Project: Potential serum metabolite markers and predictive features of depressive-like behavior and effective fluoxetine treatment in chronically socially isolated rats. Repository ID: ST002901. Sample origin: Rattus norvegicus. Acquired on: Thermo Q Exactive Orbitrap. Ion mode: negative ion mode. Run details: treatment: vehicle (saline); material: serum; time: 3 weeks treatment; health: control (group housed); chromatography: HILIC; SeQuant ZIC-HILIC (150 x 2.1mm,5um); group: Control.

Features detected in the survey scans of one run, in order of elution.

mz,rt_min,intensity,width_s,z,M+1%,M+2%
93.010,1.85,3.4e4,45,-,-,-
115.022,1.85,3.2e4,26,-,-,-
462.286,1.91,4.5e5,16,-,-,-
161.047,1.91,3.1e5,13,-,-,-
89.048,1.91,1.7e5,39,-,-,-
279.000,1.91,1.6e5,16,-,-,-
230.013,1.91,1.3e5,13,-,-,-
262.075,1.91,1.1e5,13,-,-,-
264.966,1.91,1.0e5,10,-,-,-
164.987,1.91,5.9e4,23,-,-,-
219.051,1.91,5.2e4,16,-,-,-
157.013,1.91,4.2e4,36,-,-,-
207.013,1.96,4.8e5,13,-,-,-
160.041,1.96,4.5e5,13,-,-,-
192.982,1.96,4.2e5,10,-,-,-
115.005,1.96,2.2e5,13,-,-,-
258.044,1.96,1.2e5,10,-,-,-
191.003,1.96,1.2e5,10,-,-,-
302.026,1.96,1.2e5,13,-,-,-
293.016,1.96,7.9e4,10,-,-,-
273.044,1.96,7.6e4,13,-,-,-
209.046,1.96,7.1e4,10,-,-,-
159.031,1.96,7.0e4,23,-,-,-
259.119,1.96,4.5e4,13,-,-,-
160.843,1.96,3.9e4,13,-,-,-
857.519,1.96,2.5e4,36,-,-,-
99.010,2.01,4.9e5,10,-,-,-
152.987,2.01,4.1e5,13,-,-,-
231.033,2.01,3.5e5,13,-,-,-
91.004,2.01,3.3e5,46,-,-,-
177.023,2.01,3.2e5,13,-,-,-
74.033,2.01,3.1e5,13,-,-,-
243.033,2.01,2.9e5,13,1,10,-
191.998,2.01,1.7e5,13,-,-,-
373.133,2.01,1.4e5,13,-,-,-
80.966,2.01,1.4e5,13,-,-,-
236.096,2.01,1.3e5,16,-,-,-
274.039,2.01,9.6e4,13,-,-,-
173.083,2.01,8.8e4,23,-,-,-
233.013,2.01,8.7e4,13,-,-,-
885.550,2.01,6.2e4,55,-,-,-
276.018,2.01,5.3e4,16,-,-,-
162.840,2.01,4.5e4,13,-,-,-
175.026,2.01,3.8e4,13,-,-,-
327.144,2.01,3.5e4,13,-,-,-
278.923,2.01,3.0e4,13,-,-,-
219.124,2.01,2.5e4,13,-,-,-
247.119,2.12,4.1e4,19,-,-,-
260.060,2.12,4.1e4,13,-,-,-
304.049,2.12,2.2e4,16,-,-,-
233.155,2.12,1.2e4,19,-,-,-
250.072,2.17,5.2e5,13,1,15,-
324.000,2.17,1.2e5,39,-,-,-
231.088,2.17,1.2e5,16,-,-,-
173.027,2.17,1.1e5,10,-,-,-
153.020,2.17,9.1e4,16,-,-,-
653.301,2.17,7.7e4,13,-,-,-
309.007,2.17,6.5e4,13,-,-,-
204.088,2.17,6.3e4,10,-,-,-
187.062,2.17,5.3e4,13,-,-,-
114.057,2.17,3.5e4,16,-,-,-
146.967,2.17,3.3e4,39,-,-,-
107.051,2.17,2.9e4,23,-,-,-
886.552,2.17,2.7e4,32,-,-,-
320.117,2.17,2.1e4,10,-,-,-
174.024,2.17,1.9e4,13,-,-,-
178.881,2.23,5.0e5,26,-,-,-
74.025,2.23,2.0e5,13,-,-,-
180.880,2.23,1.9e5,22,-,-,-
190.036,2.23,1.2e5,10,-,-,-
464.301,2.23,1.0e5,13,-,-,-
158.902,2.23,6.2e4,13,-,-,-
249.080,2.23,4.2e4,16,-,-,-
361.150,2.23,4.0e4,20,-,-,-
182.875,2.23,2.3e4,19,-,-,-
353.200,2.23,1.5e4,20,-,-,-
91.004,2.28,3.2e5,29,-,-,-
96.961,2.28,2.7e5,13,-,-,-
248.060,2.28,5.4e4,16,-,-,-
293.024,2.28,5.1e4,13,-,-,-
149.025,2.28,2.9e4,16,-,-,-
171.013,2.34,1.5e5,10,-,-,-
144.031,2.34,1.2e5,16,-,-,-
99.046,2.34,8.1e4,10,-,-,-
248.024,2.34,6.4e4,16,-,-,-
333.155,2.34,4.1e4,19,-,-,-
162.024,2.34,3.1e4,26,-,-,-
206.997,2.34,2.9e4,16,-,-,-
494.248,2.34,1.3e4,20,-,-,-
415.179,2.34,1.2e4,23,-,-,-
135.046,2.39,5.3e5,10,-,-,-
73.030,2.39,4.2e5,30,-,-,-
119.051,2.39,1.2e5,17,-,-,-
276.018,2.39,1.2e5,13,-,-,-
190.052,2.39,4.7e4,16,-,-,-
216.088,2.39,4.2e4,23,-,-,-
215.997,2.39,3.8e4,13,-,-,-
224.057,2.39,3.4e4,13,-,-,-
305.070,2.39,2.7e4,13,-,-,-
141.021,2.39,2.4e4,27,-,-,-
217.053,2.45,3.9e5,13,-,-,-
238.969,2.45,3.7e5,13,-,-,-
73.030,2.45,3.2e5,33,-,-,-
311.023,2.45,2.8e5,13,-,-,-
215.104,2.45,1.7e5,10,-,-,-
349.002,2.45,1.6e5,13,-,-,-
491.228,2.45,7.8e4,16,-,-,-
165.041,2.45,7.7e4,10,-,-,-
229.120,2.45,5.3e4,13,-,-,-
311.034,2.45,4.7e4,13,-,-,-
209.067,2.45,4.2e4,20,-,-,-
201.039,2.45,2.1e4,13,-,-,-
345.155,2.45,1.3e4,13,-,-,-
146.047,2.50,5.6e5,13,-,-,-
116.052,2.50,1.8e5,20,-,-,-
202.073,2.50,1.5e5,13,-,-,-
108.047,2.50,1.3e5,13,-,-,-
363.076,2.50,9.8e4,13,-,-,-
134.055,2.50,9.2e4,33,-,-,-
259.130,2.50,9.0e4,13,-,-,-
239.060,2.50,8.4e4,16,-,-,-
197.808,2.50,7.3e4,27,-,-,-
249.007,2.50,6.9e4,13,-,-,-
190.966,2.50,6.6e4,10,-,-,-
258.008,2.50,5.6e4,13,-,-,-
98.026,2.50,4.3e4,13,-,-,-
179.039,2.50,3.4e4,20,-,-,-
138.032,2.50,3.4e4,16,-,-,-
220.065,2.50,3.4e4,13,-,-,-
209.013,2.50,3.0e4,17,-,-,-
223.065,2.50,2.9e4,17,-,-,-
200.057,2.50,2.8e4,20,-,-,-
157.052,2.50,8.5e3,23,-,-,-
635.453,2.56,5.2e5,13,1,39,11
102.021,2.56,2.7e5,13,-,-,-
134.896,2.56,2.5e5,30,-,-,-
633.437,2.56,9.8e4,17,1,45,-
136.893,2.56,6.8e4,27,-,-,-
243.968,2.56,6.0e4,20,-,-,-
698.449,2.56,5.9e4,13,-,-,-
493.244,2.56,5.7e4,23,-,-,-
243.099,2.56,2.8e4,10,-,-,-
320.153,2.56,1.5e4,23,-,-,-
210.024,2.61,4.0e5,13,-,-,-
229.018,2.61,2.0e5,17,-,-,-
670.418,2.61,1.7e5,17,1,46,-
218.013,2.61,1.4e5,13,-,-,-
356.153,2.61,5.7e4,13,-,-,-
496.274,2.61,5.2e4,17,1,27,-
645.395,2.61,4.2e4,17,-,-,-
135.896,2.61,2.9e4,23,-,-,-
148.992,2.61,2.9e4,20,-,-,-
538.320,2.61,1.7e4,13,-,-,-
317.099,2.67,4.7e5,13,-,-,-
290.063,2.67,3.3e5,13,1,9,-
605.406,2.67,2.9e5,17,1,40,-
265.041,2.67,2.4e5,13,-,-,-
315.083,2.67,1.9e5,13,-,-,-
111.021,2.67,1.0e5,17,-,-,-
204.088,2.67,9.7e4,13,-,-,-
345.101,2.67,8.5e4,13,-,-,-
184.062,2.67,6.6e4,20,-,-,-
153.057,2.67,3.4e4,17,-,-,-
125.026,2.67,3.3e4,27,-,-,-
669.419,2.67,2.5e4,13,-,-,-
253.039,2.67,2.4e4,13,-,-,-
87.007,2.67,2.3e4,17,-,-,-
115.005,2.72,4.9e5,17,-,-,-
615.367,2.72,4.7e5,17,1,32,34
642.386,2.72,4.0e5,13,1,43,12
64.379,2.72,3.1e5,10,-,-,-
446.122,2.72,1.6e5,17,-,-,-
745.420,2.72,1.4e5,13,-,-,-
203.998,2.72,9.5e4,13,-,-,-
64.490,2.72,6.3e4,13,-,-,-
205.036,2.72,4.1e4,20,-,-,-
577.374,2.78,4.1e5,13,1,34,-
189.058,2.78,3.9e5,13,-,-,-
137.037,2.78,3.3e5,13,-,-,-
242.013,2.78,1.5e5,13,-,-,-
145.052,2.78,1.4e5,17,-,-,-
177.041,2.78,1.0e5,17,-,-,-
201.023,2.78,9.5e4,36,-,-,-
174.078,2.78,8.8e4,17,-,-,-
168.067,2.78,8.6e4,13,-,-,-
233.103,2.78,6.2e4,23,-,-,-
436.093,2.78,5.9e4,13,-,-,-
203.057,2.78,5.1e4,33,-,-,-
173.046,2.78,5.1e4,10,-,-,-
309.101,2.78,4.7e4,17,-,-,-
160.008,2.78,3.6e4,13,-,-,-
334.133,2.78,3.5e4,17,-,-,-
336.148,2.78,3.0e4,13,-,-,-
389.218,2.78,2.9e4,17,-,-,-
798.419,2.78,2.8e4,10,-,-,-
647.377,2.78,2.4e4,13,-,-,-
191.093,2.78,2.1e4,23,-,-,-
398.101,2.83,3.8e5,13,1,18,28
243.064,2.83,3.4e5,13,-,-,-
708.433,2.83,3.1e5,10,1,45,-
